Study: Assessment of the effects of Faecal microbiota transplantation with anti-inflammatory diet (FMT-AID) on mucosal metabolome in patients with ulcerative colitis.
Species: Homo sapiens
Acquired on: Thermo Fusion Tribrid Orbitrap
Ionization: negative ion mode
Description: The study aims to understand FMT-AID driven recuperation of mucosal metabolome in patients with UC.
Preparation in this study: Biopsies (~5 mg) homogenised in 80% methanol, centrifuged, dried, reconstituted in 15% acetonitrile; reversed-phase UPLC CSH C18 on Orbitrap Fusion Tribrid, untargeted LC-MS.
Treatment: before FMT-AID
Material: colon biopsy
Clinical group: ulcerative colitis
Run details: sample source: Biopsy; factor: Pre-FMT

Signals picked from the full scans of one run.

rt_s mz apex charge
456 458.2628 7.1e4 -
456 330.2038 5.9e4 -
456 227.1289 3.5e4 -
456 230.1034 3.3e4 -
456 428.2521 1.8e4 -
456 692.3290 1.6e4 -
456 212.0928 1.6e4 -
456 384.0909 1.6e4 -
458 159.0661 1.2e5 -
458 300.1931 9.0e4 -
458 473.2260 7.2e4 -
458 654.2610 7.0e4 -
458 172.0978 6.0e4 -
458 314.2089 5.4e4 -
458 233.0431 5.3e4 -
458 558.2945 3.8e4 -
458 211.0612 3.4e4 -
458 540.2054 3.0e4 -
458 392.1656 2.2e4 -
458 486.2940 1.6e4 -
458 222.9500 1.5e4 -
458 584.2946 1.5e4 -
460 436.1731 1.6e5 1
460 514.3000 6.6e4 -
460 825.9508 4.6e4 2
460 311.1405 3.2e4 -
460 545.2944 2.6e4 -
460 145.0504 2.5e4 -
460 329.1246 2.1e4 -
460 557.2944 2.0e4 -
461 545.2740 7.0e4 1
461 627.7697 6.0e4 -
461 543.2788 5.9e4 -
461 506.1899 5.9e4 1
461 358.1988 5.8e4 -
461 174.0559 4.3e4 -
461 241.1082 2.7e4 -
461 385.2460 2.1e4 -
461 192.0666 2.0e4 -
461 456.1783 1.6e4 -
463 247.1188 5.2e4 -
463 217.1081 4.4e4 -
463 279.0810 3.8e4 -
463 689.3174 3.5e4 -
463 674.3743 3.4e4 -
463 371.2304 2.9e4 -
463 516.2683 2.7e4 -
463 498.2576 2.6e4 -
465 275.1040 1.1e5 1
465 209.0455 9.0e4 -
465 357.2148 5.2e4 -
465 610.7648 4.7e4 -
465 314.1150 2.6e4 -
465 529.2992 1.8e4 -
465 372.1781 1.5e4 -
467 699.3700 5.1e4 -
467 359.1254 4.9e4 -
467 682.8013 3.3e4 -
467 348.1933 3.2e4 -
467 537.1846 3.2e4 -
467 364.1882 2.8e4 -
467 642.3481 2.7e4 -
467 147.0450 2.5e4 -
467 288.1277 2.2e4 -
467 544.2632 2.0e4 -
467 366.1806 1.7e4 -
468 671.3328 2.5e5 2
468 204.0666 1.1e5 -
468 243.1238 7.0e4 -
468 700.3531 6.9e4 -
468 616.3322 6.8e4 1
468 342.2402 6.2e4 -
468 538.2892 2.1e4 -
468 472.2784 1.6e4 -
470 391.1992 7.0e4 -
470 276.1277 6.2e4 -
470 372.2145 5.6e4 -
470 406.1989 4.9e4 -
470 363.9535 4.6e4 -
470 317.9479 3.0e4 -
470 120.0123 2.7e4 -
470 378.2169 1.9e4 -
470 428.2524 1.9e4 -
470 307.9191 1.6e4 -
472 220.0303 8.8e4 1
472 427.2568 7.0e4 -
472 573.2901 3.2e4 -
472 415.2204 3.2e4 -
472 353.9245 2.9e4 -
472 301.9533 2.7e4 -
472 209.0017 2.5e4 -
472 491.9808 2.5e4 -
472 413.9361 2.2e4 -
472 343.8958 1.9e4 -
472 272.9507 1.9e4 -
472 318.9558 1.7e4 -
472 403.9071 1.6e4 -
472 222.9501 1.5e4 -
474 735.3178 2.3e5 1
474 501.2686 8.5e4 -
